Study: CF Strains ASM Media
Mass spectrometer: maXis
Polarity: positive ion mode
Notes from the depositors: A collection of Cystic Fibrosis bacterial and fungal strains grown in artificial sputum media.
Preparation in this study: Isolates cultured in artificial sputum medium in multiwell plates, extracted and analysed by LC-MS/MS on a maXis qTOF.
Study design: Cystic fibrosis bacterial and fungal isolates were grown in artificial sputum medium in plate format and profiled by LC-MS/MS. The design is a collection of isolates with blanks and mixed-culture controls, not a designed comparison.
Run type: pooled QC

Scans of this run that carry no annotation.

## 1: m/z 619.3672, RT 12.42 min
(87.991,22)
(139.077,21)
(167.112,32)
(203.108,24)
(245.934,27)
(248.914,21)
(290.955,21)
(314.019,23)
(370.989,21)
(393.976,28)
(413.967,31)
(415.963,21)
(459.013,22)
(475.999,24)
(476.984,21)
(477.989,29)
(494.000,24)
(540.002,100)
(541.026,23)
(558.009,44)
(617.406,26)
(619.364,85)

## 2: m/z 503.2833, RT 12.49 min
(133.090,14)
(139.070,14)
(168.072,11)
(191.027,19)
(233.897,14)
(241.118,11)
(256.238,16)
(262.929,11)
(287.006,11)
(335.042,14)
(347.127,12)
(353.232,12)
(399.234,13)
(400.231,11)
(457.275,42)
(495.859,15)
(497.831,14)
(500.362,12)
(501.185,19)
(501.351,15)
(501.426,15)
(503.281,100)

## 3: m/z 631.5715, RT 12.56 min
(158.963,18)
(202.121,21)
(207.000,18)
(218.913,17)
(264.268,14)
(271.962,12)
(273.173,14)
(280.243,12)
(329.256,18)
(371.170,12)
(376.401,20)
(396.378,17)
(399.372,16)
(442.249,12)
(527.402,12)
(537.733,14)
(560.503,32)
(562.498,17)
(585.635,14)
(586.391,16)
(629.572,13)
(631.569,100)

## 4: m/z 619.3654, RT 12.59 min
(99.994,21)
(158.958,16)
(205.108,17)
(230.990,15)
(252.936,14)
(287.955,21)
(330.968,14)
(353.953,14)
(369.349,17)
(413.973,24)
(421.190,15)
(477.997,25)
(478.996,19)
(500.308,15)
(515.319,20)
(540.000,40)
(540.042,16)
(555.336,14)
(558.011,39)
(573.363,17)
(617.139,15)
(619.364,100)

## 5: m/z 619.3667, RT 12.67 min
(99.996,18)
(118.971,21)
(132.984,20)
(218.919,19)
(244.071,19)
(255.026,18)
(274.970,18)
(290.924,21)
(299.051,18)
(306.842,19)
(347.964,18)
(349.962,18)
(372.032,19)
(445.318,19)
(455.989,26)
(477.987,31)
(540.009,38)
(558.008,32)
(574.360,19)
(617.399,20)
(617.440,18)
(619.365,100)

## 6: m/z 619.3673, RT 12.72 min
(155.072,23)
(163.110,24)
(225.128,22)
(254.250,25)
(260.940,19)
(270.967,19)
(292.226,19)
(341.219,20)
(351.953,26)
(415.952,19)
(415.981,26)
(434.053,20)
(455.979,30)
(476.001,25)
(477.989,23)
(540.011,48)
(558.021,20)
(599.568,19)
(617.432,20)
(617.471,22)
(617.479,20)
(619.364,100)

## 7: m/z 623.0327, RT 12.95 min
(135.125,27)
(158.960,31)
(168.036,27)
(208.958,27)
(216.925,41)
(264.264,57)
(286.985,27)
(289.953,35)
(321.151,27)
(333.944,36)
(393.975,42)
(422.100,28)
(446.322,27)
(477.989,55)
(497.999,26)
(540.003,100)
(558.017,38)
(615.664,27)
(619.365,33)
(619.427,30)
(620.371,58)
(623.034,83)

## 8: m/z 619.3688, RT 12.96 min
(145.076,18)
(248.974,32)
(258.017,18)
(262.178,18)
(285.216,18)
(310.997,18)
(351.988,21)
(393.976,25)
(407.068,18)
(413.970,32)
(418.055,21)
(434.152,19)
(477.985,29)
(540.010,43)
(558.027,25)
(562.282,18)
(566.400,25)
(573.354,18)
(616.584,35)
(617.382,30)
(617.595,19)
(619.366,100)

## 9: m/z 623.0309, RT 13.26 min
(198.918,10)
(264.271,10)
(268.981,13)
(269.969,10)
(287.940,10)
(289.953,11)
(291.942,15)
(311.955,11)
(331.958,12)
(353.959,14)
(358.733,10)
(393.969,16)
(455.987,22)
(475.988,31)
(477.003,16)
(477.985,27)
(519.302,10)
(540.008,100)
(541.016,16)
(558.016,16)
(559.011,19)
(623.032,74)
